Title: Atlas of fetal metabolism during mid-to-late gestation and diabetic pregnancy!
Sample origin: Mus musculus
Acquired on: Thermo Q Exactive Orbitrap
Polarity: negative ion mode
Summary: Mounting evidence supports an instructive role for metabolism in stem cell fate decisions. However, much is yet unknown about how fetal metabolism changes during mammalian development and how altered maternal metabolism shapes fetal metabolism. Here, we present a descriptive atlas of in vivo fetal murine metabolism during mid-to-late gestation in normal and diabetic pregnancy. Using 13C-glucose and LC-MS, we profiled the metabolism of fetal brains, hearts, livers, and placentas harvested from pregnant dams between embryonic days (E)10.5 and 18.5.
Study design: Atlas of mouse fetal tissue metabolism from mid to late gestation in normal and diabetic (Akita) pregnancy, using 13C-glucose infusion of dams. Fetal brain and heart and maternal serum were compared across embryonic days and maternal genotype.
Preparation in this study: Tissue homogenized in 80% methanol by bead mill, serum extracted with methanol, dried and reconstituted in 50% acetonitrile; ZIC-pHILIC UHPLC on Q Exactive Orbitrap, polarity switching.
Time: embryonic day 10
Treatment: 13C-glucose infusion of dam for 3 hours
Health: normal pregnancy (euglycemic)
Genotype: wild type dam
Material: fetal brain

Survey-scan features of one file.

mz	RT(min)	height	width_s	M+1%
94.955	7.47	2.6e4	110	-
148.071	7.53	1.9e5	25	-
471.069	7.53	1.2e5	22	-
299.032	7.53	1.1e5	22	-
73.568	7.53	8.4e4	22	-
146.058	7.53	7.2e4	25	-
349.065	7.53	6.4e4	19	36
351.072	7.53	5.7e4	19	-
149.074	7.53	5.5e4	19	-
771.061	7.53	5.4e4	28	-
378.072	7.53	5.0e4	25	-
212.998	7.53	3.7e4	25	-
375.037	7.53	3.6e4	19	-
173.955	7.53	3.5e4	25	-
125.034	7.53	3.3e4	31	-
102.063	7.53	2.8e4	28	-
110.007	7.53	2.8e4	19	-
221.983	7.53	2.6e4	32	-
73.567	7.53	2.4e4	19	-
131.005	7.53	2.3e4	16	-
117.054	7.53	2.3e4	38	-
777.114	7.53	1.9e4	22	-
113.034	7.58	1.7e5	25	-
667.117	7.58	1.6e5	22	30
379.068	7.58	1.5e5	25	21
175.016	7.58	1.4e5	28	-
190.035	7.58	1.2e5	28	-
521.033	7.58	1.2e5	19	-
320.065	7.58	1.2e5	47	-
96.976	7.58	8.7e4	75	-
121.039	7.58	8.5e4	28	-
337.088	7.58	8.4e4	22	-
912.130	7.58	8.3e4	19	-
182.955	7.58	8.0e4	90	-
145.041	7.58	7.9e4	28	-
358.046	7.58	7.7e4	19	-
365.035	7.58	7.7e4	28	-
175.056	7.58	6.2e4	25	-
646.047	7.58	5.6e4	31	-
365.135	7.58	5.0e4	25	-
241.011	7.58	4.9e4	25	-
236.004	7.58	4.8e4	38	-
319.077	7.58	4.3e4	19	-
256.060	7.58	3.5e4	22	-
411.983	7.58	3.5e4	25	-
766.107	7.58	3.3e4	19	-
549.060	7.58	3.1e4	16	-
896.074	7.58	3.0e4	22	-
131.028	7.58	2.8e4	12	-
366.043	7.58	2.8e4	15	-
73.679	7.58	2.2e4	16	-
164.961	7.58	2.1e4	15	-
254.015	7.63	2.3e5	22	-
175.048	7.63	2.2e5	22	-
174.997	7.63	1.9e5	31	-
175.086	7.63	1.7e5	34	-
350.048	7.63	1.1e5	25	-
182.988	7.63	1.1e5	46	-
238.020	7.63	6.9e4	19	-
292.058	7.63	5.9e4	19	-
349.041	7.63	5.5e4	22	-
323.072	7.63	5.0e4	19	-
167.042	7.63	4.9e4	28	-
396.005	7.63	4.9e4	16	-
396.018	7.63	4.9e4	28	-
272.999	7.63	4.7e4	25	-
382.550	7.63	4.7e4	22	-
286.977	7.63	4.6e4	41	-
357.046	7.63	4.2e4	19	-
173.990	7.63	3.2e4	31	-
321.013	7.63	3.0e4	12	-
188.103	7.63	3.0e4	19	-
94.992	7.63	2.9e4	31	-
366.067	7.63	2.8e4	15	-
236.077	7.63	2.5e4	19	-
242.097	7.63	2.5e4	16	-
585.123	7.63	2.5e4	25	-
401.946	7.63	2.4e4	35	-
321.046	7.63	2.3e4	25	-
171.076	7.63	2.2e4	15	-
202.119	7.63	2.2e4	16	-
385.062	7.69	1.6e5	22	-
341.050	7.69	1.5e5	19	16
471.104	7.69	1.1e5	19	-
321.130	7.69	5.6e4	22	-
356.975	7.69	5.6e4	22	-
123.901	7.69	5.0e4	62	-
401.056	7.69	4.2e4	28	-
174.077	7.69	3.8e4	28	-
394.098	7.69	3.4e4	12	-
83.012	7.69	3.1e4	57	-
175.036	7.69	2.8e4	12	-
399.094	7.69	2.5e4	15	-
164.995	7.69	2.4e4	15	-
94.969	7.69	2.4e4	47	-
196.028	7.69	2.2e4	19	-
205.159	7.69	2.0e4	15	-
221.076	7.74	1.7e5	22	-
175.084	7.74	1.5e5	31	-
444.171	7.74	1.2e5	19	-
